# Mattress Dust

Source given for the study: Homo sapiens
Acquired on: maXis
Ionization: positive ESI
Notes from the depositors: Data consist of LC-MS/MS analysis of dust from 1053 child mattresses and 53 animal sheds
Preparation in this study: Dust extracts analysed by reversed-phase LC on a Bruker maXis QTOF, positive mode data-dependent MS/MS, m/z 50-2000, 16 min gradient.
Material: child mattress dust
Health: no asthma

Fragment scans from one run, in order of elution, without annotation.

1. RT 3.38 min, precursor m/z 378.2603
(199.134 100)
(200.136 13)
(318.229 25)
(319.230 4)

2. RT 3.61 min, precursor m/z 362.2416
(362.241 100)

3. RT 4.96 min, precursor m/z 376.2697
(149.134 10)
(167.142 3)
(257.175 100)
(258.180 10)
(376.267 10)

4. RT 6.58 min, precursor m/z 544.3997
(135.080 8)
(142.158 14)
(186.184 7)
(209.115 14)
(488.335 10)
(489.341 6)
(544.398 100)

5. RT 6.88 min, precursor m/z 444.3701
(95.085 6)
(99.044 13)
(109.100 8)
(123.117 4)
(133.101 7)
(135.116 4)
(147.116 7)
(161.133 4)
(245.227 11)
(263.237 12)
(307.263 100)
(308.266 24)
(325.274 15)
(444.369 42)

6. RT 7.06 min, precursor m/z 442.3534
(99.041 8)
(121.099 5)
(141.124 5)
(151.148 4)
(169.157 13)
(183.138 7)
(251.235 6)
(261.222 5)
(307.266 8)
(323.258 100)
(324.261 23)
(325.271 12)
(442.353 34)

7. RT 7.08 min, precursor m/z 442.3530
(95.084 6)
(121.099 6)
(133.098 6)
(141.126 6)
(153.123 10)
(155.103 7)
(169.155 11)
(261.221 14)
(263.236 8)
(307.263 13)
(323.257 100)
(324.261 18)
(325.273 21)
(442.353 22)

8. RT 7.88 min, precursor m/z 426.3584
(95.085 5)
(109.099 5)
(307.263 100)
(308.267 25)
(309.269 3)
(426.358 18)

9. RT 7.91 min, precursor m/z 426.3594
(95.085 5)
(109.101 3)
(307.264 100)
(308.266 20)
(426.357 15)

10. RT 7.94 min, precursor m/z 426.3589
(95.084 4)
(109.101 6)
(245.226 3)
(307.263 100)
(308.267 21)
(309.271 4)
(426.359 15)

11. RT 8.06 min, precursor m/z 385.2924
(114.090 11)
(132.101 52)
(150.112 5)
(283.262 100)
(284.262 4)

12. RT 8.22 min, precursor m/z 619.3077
(499.356 7)
(500.363 4)
(539.360 3)
(617.378 8)
(619.310 100)

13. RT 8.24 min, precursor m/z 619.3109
(499.358 7)
(500.363 8)
(619.311 100)

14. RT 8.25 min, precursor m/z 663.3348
(543.382 6)
(544.388 2)
(563.412 2)
(663.336 100)

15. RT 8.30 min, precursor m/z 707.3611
(707.362 100)
(707.455 10)

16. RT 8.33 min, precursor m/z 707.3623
(605.433 6)
(606.422 7)
(707.360 100)

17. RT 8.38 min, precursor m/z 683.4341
(605.413 6)
(683.435 100)

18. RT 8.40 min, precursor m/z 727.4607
(727.461 100)

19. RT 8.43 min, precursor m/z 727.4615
(133.087 3)
(727.461 100)

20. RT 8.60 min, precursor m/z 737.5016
(737.501 100)

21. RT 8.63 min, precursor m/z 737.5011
(737.502 100)

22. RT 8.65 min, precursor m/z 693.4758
(134.088 1)
(693.475 100)

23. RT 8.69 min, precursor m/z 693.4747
(691.449 5)
(693.473 100)

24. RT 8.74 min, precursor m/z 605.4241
(177.117 4)
(605.424 100)

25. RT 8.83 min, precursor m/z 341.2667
(341.267 100)

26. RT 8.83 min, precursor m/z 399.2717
(283.264 7)
(324.325 17)
(325.330 5)
(341.266 4)
(399.273 100)

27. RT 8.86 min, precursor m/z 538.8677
(133.087 46)
(144.078 100)
(166.089 39)
(177.113 51)
(221.137 25)
(283.259 21)
(289.159 35)
(333.190 29)
(375.198 22)
(525.288 22)

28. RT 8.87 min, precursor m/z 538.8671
(133.086 75)
(144.076 90)
(166.088 100)
(177.113 48)
(210.116 59)
(215.130 54)
(333.191 37)
(377.216 51)
(525.282 46)

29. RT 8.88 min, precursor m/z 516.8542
(131.077 38)
(133.085 100)
(144.075 61)
(166.089 49)
(177.111 49)
(311.293 62)
(333.192 62)
(377.213 39)
(419.218 38)
(430.388 35)
(481.261 36)

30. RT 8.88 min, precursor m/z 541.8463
(133.088 7)
(166.085 9)
(177.112 8)
(215.129 12)
(283.261 25)
(541.848 100)

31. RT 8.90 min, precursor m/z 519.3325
(133.084 11)
(144.075 6)
(166.092 5)
(177.115 5)
(333.187 5)
(377.213 5)
(481.265 6)
(516.823 3)
(517.373 20)
(519.330 100)

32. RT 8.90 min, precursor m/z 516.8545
(133.086 85)
(144.074 77)
(166.088 52)
(177.113 93)
(188.102 44)
(221.139 48)
(289.164 46)
(311.297 100)
(333.190 49)
(377.218 53)
(399.266 43)
(449.155 46)

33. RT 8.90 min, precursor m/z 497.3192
(133.086 7)
(144.079 8)
(177.113 13)
(221.139 5)
(333.189 4)
(377.209 4)
(494.311 5)
(497.317 100)

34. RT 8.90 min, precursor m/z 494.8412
(133.085 100)
(144.077 92)
(166.089 25)
(177.111 91)
(221.137 31)
(289.164 38)
(333.190 82)
(375.206 28)
(377.216 53)
(443.289 26)
(463.260 25)
(481.262 43)

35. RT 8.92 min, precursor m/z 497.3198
(133.085 9)
(144.078 5)
(177.113 7)
(188.106 4)
(233.072 5)
(289.166 5)
(333.187 8)
(375.193 4)
(377.214 5)
(494.813 5)
(495.323 4)
(497.319 100)

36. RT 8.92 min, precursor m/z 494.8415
(133.085 100)
(144.079 34)
(177.111 55)
(221.141 50)
(333.183 31)
(377.213 36)
(421.241 23)
(427.207 21)
(481.264 21)

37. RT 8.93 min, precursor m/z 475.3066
(144.075 14)
(166.090 4)
(177.114 4)
(289.161 4)
(333.187 4)
(375.201 5)
(377.213 6)
(472.290 4)
(472.797 7)
(473.345 28)
(475.306 100)

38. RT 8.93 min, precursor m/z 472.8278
(117.088 29)
(133.087 70)
(144.075 50)
(166.091 55)
(177.114 100)
(221.136 54)
(289.166 61)
(311.296 27)
(333.188 53)
(377.220 76)
(419.227 39)
(421.246 47)
(437.237 30)

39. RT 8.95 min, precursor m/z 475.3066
(133.085 9)
(144.078 4)
(177.113 7)
(289.164 5)
(333.191 4)
(377.204 4)
(419.216 4)
(473.294 5)
(473.345 19)
(475.304 100)

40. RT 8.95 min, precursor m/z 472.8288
(133.084 48)
(144.075 32)
(177.111 100)
(188.101 26)
(287.144 34)
(289.162 42)
(333.190 36)
(377.219 58)
(385.259 27)
(419.226 32)
(421.234 37)

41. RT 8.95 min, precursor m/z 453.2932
(144.078 5)
(177.114 8)
(289.164 7)
(378.227 5)
(450.783 7)
(453.292 100)

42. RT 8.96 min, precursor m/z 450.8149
(133.086 100)
(166.090 33)
(177.113 45)
(221.129 34)
(333.188 100)
(377.215 34)
(419.219 36)

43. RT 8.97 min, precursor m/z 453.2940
(133.084 5)
(177.112 5)
(289.163 6)
(333.189 7)
(377.209 5)
(450.282 4)
(453.292 100)

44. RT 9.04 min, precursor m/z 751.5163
(751.517 100)

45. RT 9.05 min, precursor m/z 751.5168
(133.085 2)
(711.952 2)
(751.515 100)

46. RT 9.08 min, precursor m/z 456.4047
(109.097 5)
(111.116 6)
(337.310 100)
(338.311 42)
(339.314 7)
(456.401 32)

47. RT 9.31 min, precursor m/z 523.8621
(133.085 100)
(144.076 59)
(166.090 37)
(177.111 79)
(333.187 54)
(377.219 63)

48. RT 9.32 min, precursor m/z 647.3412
(527.393 8)
(567.379 2)
(647.341 100)

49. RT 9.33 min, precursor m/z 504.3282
(133.087 8)
(144.074 10)
(166.087 7)
(177.111 9)
(289.160 6)
(333.185 9)
(334.194 5)
(501.366 6)
(501.826 7)
(502.321 5)
(504.327 100)

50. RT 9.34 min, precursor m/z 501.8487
(133.084 100)
(144.077 62)
(166.089 87)
(177.111 66)
(188.102 56)
(221.137 45)
(289.165 50)
(309.280 49)
(333.181 50)
(377.210 49)
(481.260 43)

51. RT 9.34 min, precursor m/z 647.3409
(527.392 5)
(647.339 100)

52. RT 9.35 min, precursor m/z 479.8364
(89.058 35)
(133.085 82)
(144.079 56)
(155.099 31)
(166.090 80)
(177.110 100)
(221.141 63)
(289.163 39)
(333.190 55)
(377.218 72)
(421.238 33)
(457.306 42)

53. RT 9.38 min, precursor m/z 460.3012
(133.086 7)
(144.073 10)
(221.137 7)
(289.156 8)
(460.302 100)

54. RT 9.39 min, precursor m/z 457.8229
(133.085 61)
(177.109 41)
(188.099 45)
(233.075 33)
(309.278 100)
(333.190 60)
(337.310 36)
(338.319 38)
(413.289 33)

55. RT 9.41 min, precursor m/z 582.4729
(109.099 7)
(199.132 80)
(200.136 17)
(283.266 6)
(309.279 100)
(310.282 37)
(311.287 6)
(582.472 27)

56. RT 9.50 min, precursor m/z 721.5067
(721.506 100)

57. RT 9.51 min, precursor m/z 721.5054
(721.506 100)

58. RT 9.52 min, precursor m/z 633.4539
(633.455 100)

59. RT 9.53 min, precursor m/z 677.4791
(675.416 1)
(677.481 100)

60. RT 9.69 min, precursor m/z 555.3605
(133.087 6)
(177.113 5)
(333.185 7)
(377.206 6)
(555.360 100)
